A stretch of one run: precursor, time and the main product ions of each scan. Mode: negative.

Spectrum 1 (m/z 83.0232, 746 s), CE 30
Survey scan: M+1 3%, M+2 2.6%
#mass|norm. int.
66.9574|2
83.0232|100

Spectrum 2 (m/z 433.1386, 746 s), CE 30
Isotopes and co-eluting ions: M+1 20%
#mass|norm. int.
209.0189|74
210.0220|3
272.0429|3
273.0507|2
311.0662|16
415.1279|2
433.1387|100

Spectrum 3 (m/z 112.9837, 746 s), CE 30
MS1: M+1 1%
#mass|norm. int.
68.9940|100
69.0327|8
85.0278|9
97.9294|65
112.9839|6

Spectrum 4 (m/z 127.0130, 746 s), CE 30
#mass|norm. int.
53.9023|5
82.0278|26
83.0485|6
84.0439|9
99.9238|8
100.0384|6
127.0131|100

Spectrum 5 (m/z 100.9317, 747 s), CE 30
#mass|norm. int.
59.0121|1
73.0276|1
74.0228|1
89.9259|1
100.9317|100

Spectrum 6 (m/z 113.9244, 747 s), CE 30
#mass|norm. int.
59.0119|1
97.9295|23
113.9244|100

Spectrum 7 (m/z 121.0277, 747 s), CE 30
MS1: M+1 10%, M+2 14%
#mass|norm. int.
66.0332|1
67.0283|1
94.0280|17
95.0233|1
108.0198|2
121.0276|100

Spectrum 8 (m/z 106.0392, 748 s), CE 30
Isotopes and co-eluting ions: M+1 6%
#mass|norm. int.
64.0175|11
65.0127|19
106.0392|100

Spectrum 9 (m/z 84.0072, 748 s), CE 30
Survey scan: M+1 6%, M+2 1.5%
#mass|norm. int.
55.0172|13
57.9917|100
68.9545|17

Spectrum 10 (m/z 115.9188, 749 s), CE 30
#mass|norm. int.
73.0277|2
99.9240|21
100.9239|2
115.9189|100

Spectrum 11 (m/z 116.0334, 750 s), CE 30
#mass|norm. int.
73.0276|12
99.9239|100
100.9239|9

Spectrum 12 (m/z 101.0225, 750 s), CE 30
#mass|norm. int.
57.0327|30
58.0279|27
59.0119|16
73.0276|30
73.0963|14
74.0229|53
101.0227|100

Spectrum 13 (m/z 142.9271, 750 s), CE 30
#mass|norm. int.
78.9170|51
98.9369|15
99.0435|30
100.0747|90
113.8719|16
113.9246|100
116.0237|57

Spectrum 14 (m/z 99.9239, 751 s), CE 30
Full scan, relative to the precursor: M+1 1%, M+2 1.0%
#mass|norm. int.
96.8352|3
99.9240|100

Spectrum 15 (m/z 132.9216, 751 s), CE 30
#mass|norm. int.
65.0128|4
100.9318|4
107.0344|10
115.9189|100
116.9190|13
132.9216|9

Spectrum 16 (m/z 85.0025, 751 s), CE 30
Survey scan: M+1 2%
#mass|norm. int.
57.9916|4
68.9544|2
85.0025|100

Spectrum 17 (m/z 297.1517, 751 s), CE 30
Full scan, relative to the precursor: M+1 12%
#mass|norm. int.
183.0100|3
297.1516|100

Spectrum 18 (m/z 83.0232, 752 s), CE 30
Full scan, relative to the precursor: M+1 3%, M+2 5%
#mass|norm. int.
66.9573|1
83.0232|100

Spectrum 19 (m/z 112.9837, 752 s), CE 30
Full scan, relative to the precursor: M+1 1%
#mass|norm. int.
68.9940|100
69.0327|9
85.0277|7
97.9295|67
112.9839|6

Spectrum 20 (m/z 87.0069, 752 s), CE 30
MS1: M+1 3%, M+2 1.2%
#mass|norm. int.
56.6536|2
59.0121|2
69.4141|5
69.4179|8
74.5087|2
87.0069|100

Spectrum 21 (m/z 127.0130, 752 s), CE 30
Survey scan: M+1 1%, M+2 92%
#mass|norm. int.
82.0280|42
84.0436|11
127.0131|100

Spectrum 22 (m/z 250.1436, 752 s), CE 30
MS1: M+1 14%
#mass|norm. int.
249.9751|1
250.0900|1
250.1437|100
250.1976|1

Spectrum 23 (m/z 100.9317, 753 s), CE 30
#mass|norm. int.
57.0327|3
59.0120|1
68.0970|1
68.9401|1
73.0275|1
74.0230|1
100.9317|100

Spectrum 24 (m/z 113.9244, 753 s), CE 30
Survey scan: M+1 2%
#mass|norm. int.
71.0484|1
97.9294|22
113.9244|100

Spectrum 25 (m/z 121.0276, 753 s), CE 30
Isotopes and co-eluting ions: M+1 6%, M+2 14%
#mass|norm. int.
66.0330|1
67.0283|1
79.0283|1
80.0489|1
93.0325|1
94.0280|17
108.0197|1
121.0277|100

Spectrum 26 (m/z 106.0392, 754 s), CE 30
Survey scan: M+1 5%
#mass|norm. int.
64.0175|11
65.0128|18
106.0392|100

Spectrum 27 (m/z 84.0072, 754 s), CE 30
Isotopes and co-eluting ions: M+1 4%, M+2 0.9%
#mass|norm. int.
57.9918|100
68.9543|29
69.8836|17
69.8869|19

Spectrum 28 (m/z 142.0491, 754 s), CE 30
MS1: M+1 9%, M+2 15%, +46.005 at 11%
#mass|norm. int.
78.9168|6
99.0430|10
99.9237|18
113.9244|39
115.0284|5
116.0233|24
142.0489|100

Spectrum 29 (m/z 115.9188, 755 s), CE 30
#mass|norm. int.
73.0276|1
99.9239|21
100.9239|1
115.9188|100

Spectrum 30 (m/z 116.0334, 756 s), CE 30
#mass|norm. int.
73.0277|8
99.9239|100
100.9239|9

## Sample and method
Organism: Homo sapiens
Run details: strain: RKO; genotype: wild type (negative control shRNA); material: colorectal cancer cells; time: 72 h pyruvate deprivation; treatment: nicotinamide 10 mM for 6 h, then pyruvate deprivation; method: negative mode, HSS T3 reversed phase
Project: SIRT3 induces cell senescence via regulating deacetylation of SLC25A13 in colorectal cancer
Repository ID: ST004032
